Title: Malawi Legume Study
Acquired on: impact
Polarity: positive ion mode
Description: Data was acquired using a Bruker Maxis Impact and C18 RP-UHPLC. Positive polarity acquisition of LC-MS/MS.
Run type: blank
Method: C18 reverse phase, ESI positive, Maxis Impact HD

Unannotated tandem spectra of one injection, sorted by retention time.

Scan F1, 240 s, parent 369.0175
[358.007 841];
[353.956 526];
[349.004 697];
[338.005 999];
[331.958 552];
[314.218 513];
[311.672 592];
[309.167 460];
[291.949 473];
[247.928 880];
[244.927 552];
[229.927 657];
[186.967 736];
[185.050 460]

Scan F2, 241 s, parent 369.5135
[360.009 653];
[358.011 999];
[357.697 577];
[349.005 986];
[348.007 756];
[337.389 461];
[332.794 410];
[322.654 423];
[318.677 410];
[285.946 461];
[271.937 538];
[247.924 628];
[155.013 410]

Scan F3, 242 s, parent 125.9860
[102.970 152];
[85.020 93];
[84.959 999]

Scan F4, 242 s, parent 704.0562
[672.629 68];
[645.015 123];
[644.012 999];
[641.019 86];
[637.949 48];
[637.405 88];
[622.019 143];
[602.045 57];
[538.490 66];
[421.070 51];
[397.370 51];
[366.971 64];
[196.945 57];
[83.022 55]

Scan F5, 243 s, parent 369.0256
[360.012 615];
[358.012 999];
[355.960 319];
[353.958 207];
[349.007 396];
[348.745 236];
[348.313 290];
[348.005 284];
[338.998 242];
[329.947 248];
[318.974 219];
[297.997 296];
[247.936 248];
[212.918 254]

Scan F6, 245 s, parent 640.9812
[617.965 324];
[610.548 236];
[602.021 999];
[577.048 229];
[562.014 263];
[540.002 263];
[535.949 216];
[414.959 229];
[393.973 216];
[290.929 229];
[287.965 236];
[247.991 216];
[228.137 283];
[133.972 236]

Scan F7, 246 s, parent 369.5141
[360.009 836];
[358.013 877];
[355.955 428];
[349.005 928];
[348.009 652];
[339.009 510];
[333.946 367];
[331.962 398];
[327.807 357];
[279.974 377];
[271.930 428];
[247.931 999];
[245.933 367];
[147.073 398]

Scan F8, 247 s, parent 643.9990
[641.509 488];
[641.002 999];
[637.933 174];
[621.935 152];
[618.920 163];
[603.017 225];
[602.017 887];
[541.999 213];
[540.021 174];
[459.990 168];
[455.988 168];
[390.973 275];
[351.972 180];
[290.927 146]

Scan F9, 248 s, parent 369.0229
[358.012 864];
[353.957 427];
[350.955 427];
[349.010 968];
[348.820 385];
[327.951 395];
[311.948 614];
[292.957 375];
[247.934 999];
[246.919 500];
[245.940 635];
[244.924 510];
[243.941 531];
[85.101 375]

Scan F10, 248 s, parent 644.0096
[644.012 999];
[642.012 41];
[641.747 35];
[641.504 67];
[640.997 202];
[638.836 26];
[602.027 102];
[561.961 24];
[518.016 32];
[465.247 35];
[459.984 34];
[393.967 30];
[274.917 28];
[267.937 26]

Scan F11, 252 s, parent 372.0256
[358.024 520];
[349.011 999];
[339.009 414];
[329.960 248];
[309.009 213];
[307.995 290];
[254.925 337];
[247.930 502];
[245.947 213];
[243.936 213];
[231.947 207];
[229.920 438];
[194.970 236];
[191.051 207]

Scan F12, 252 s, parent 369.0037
[349.963 603];
[348.995 913];
[348.695 568];
[348.013 999];
[339.002 706];
[328.004 637];
[298.947 568];
[288.001 637];
[272.969 603];
[254.927 655];
[247.932 723];
[245.941 982];
[183.963 517];
[129.060 672]
